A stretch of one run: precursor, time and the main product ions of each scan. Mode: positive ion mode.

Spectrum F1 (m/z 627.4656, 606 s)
mz,intensity
497.1544,3
595.4569,8
624.3771,14
625.2144,8
625.3788,5
625.4654,100
627.4714,11

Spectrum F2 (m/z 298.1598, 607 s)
mz,intensity
95.0875,4
98.0742,4
103.0728,11
111.1156,5
125.1300,6
135.1149,5
139.1477,7
162.0297,5
239.2359,30
240.2401,8
257.2474,100
258.2493,17
275.2553,20
276.2582,9

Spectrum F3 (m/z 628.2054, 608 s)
mz,intensity
497.1479,31
498.1611,15
499.1549,17
525.1373,10
597.2162,14
599.2151,16
601.2195,16
625.2130,48
625.2966,9
625.3772,14
625.4640,100
626.2108,34
626.4683,51
628.2100,29

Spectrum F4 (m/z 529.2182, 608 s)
mz,intensity
456.2290,3
471.2553,5
485.1978,3
486.2064,5
487.2511,7
489.2298,3
500.2209,21
501.2273,3
505.2598,10
513.2281,5
515.2471,100
516.2474,6
518.2318,4
529.2228,3

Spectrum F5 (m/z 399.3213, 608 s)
mz,intensity
68.9185,13
107.0883,17
147.1213,17
151.1433,18
155.0822,14
173.0955,100
174.0996,18
176.1155,17
191.1077,69
192.1079,17
381.2462,15
381.3162,58
382.3195,25
383.3157,15

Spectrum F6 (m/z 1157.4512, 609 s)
mz,intensity
515.2427,4
529.2261,4
531.2380,15
532.2418,6
533.2559,100
534.2588,38
535.2588,4
555.2377,18
556.2414,7
557.2423,3
622.3752,4
623.2842,4
624.2046,3
625.4625,4

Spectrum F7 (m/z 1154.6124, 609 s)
mz,intensity
515.2441,7
529.2173,8
531.2389,24
532.2427,8
533.2550,100
534.2581,38
535.2626,9
555.2346,52
556.2351,14
622.3724,13
623.2839,9
623.3790,6
624.2932,6
625.2157,3

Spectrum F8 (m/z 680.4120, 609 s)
mz,intensity
469.3622,1
513.3372,1
621.4396,1
648.3882,1
650.4066,4
651.4066,2
653.4922,2
680.4180,100

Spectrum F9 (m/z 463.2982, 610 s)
mz,intensity
109.1043,8
111.0805,7
135.1171,8
155.1152,8
206.0961,8
261.1558,8
272.1649,7
288.2026,7
366.3130,8
370.3696,7
434.2603,7
445.3696,10
461.3885,13
463.3008,100

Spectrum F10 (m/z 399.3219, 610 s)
mz,intensity
107.0450,8
144.0785,10
145.1029,11
160.0937,9
173.0961,40
174.0970,9
191.1070,26
214.1303,9
343.2542,8
368.1988,7
381.3107,29
382.3158,11
387.7975,8
399.3239,100

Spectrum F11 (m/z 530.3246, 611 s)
mz,intensity
456.2305,4
471.2526,8
477.2632,4
485.1984,4
486.2050,6
487.2488,9
500.2211,31
501.2264,9
505.2584,16
513.2281,10
514.2314,4
515.2471,100
516.2479,36
518.2310,5

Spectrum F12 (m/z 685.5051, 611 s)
mz,intensity
653.4948,6
654.5005,3
681.4172,13
682.4193,36
683.4191,14
683.5067,100
685.5102,11

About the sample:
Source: Cyanobacteria
MS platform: maXis
Preparation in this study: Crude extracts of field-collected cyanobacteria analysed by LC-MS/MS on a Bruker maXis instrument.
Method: maXis LC-MS/MS
Material: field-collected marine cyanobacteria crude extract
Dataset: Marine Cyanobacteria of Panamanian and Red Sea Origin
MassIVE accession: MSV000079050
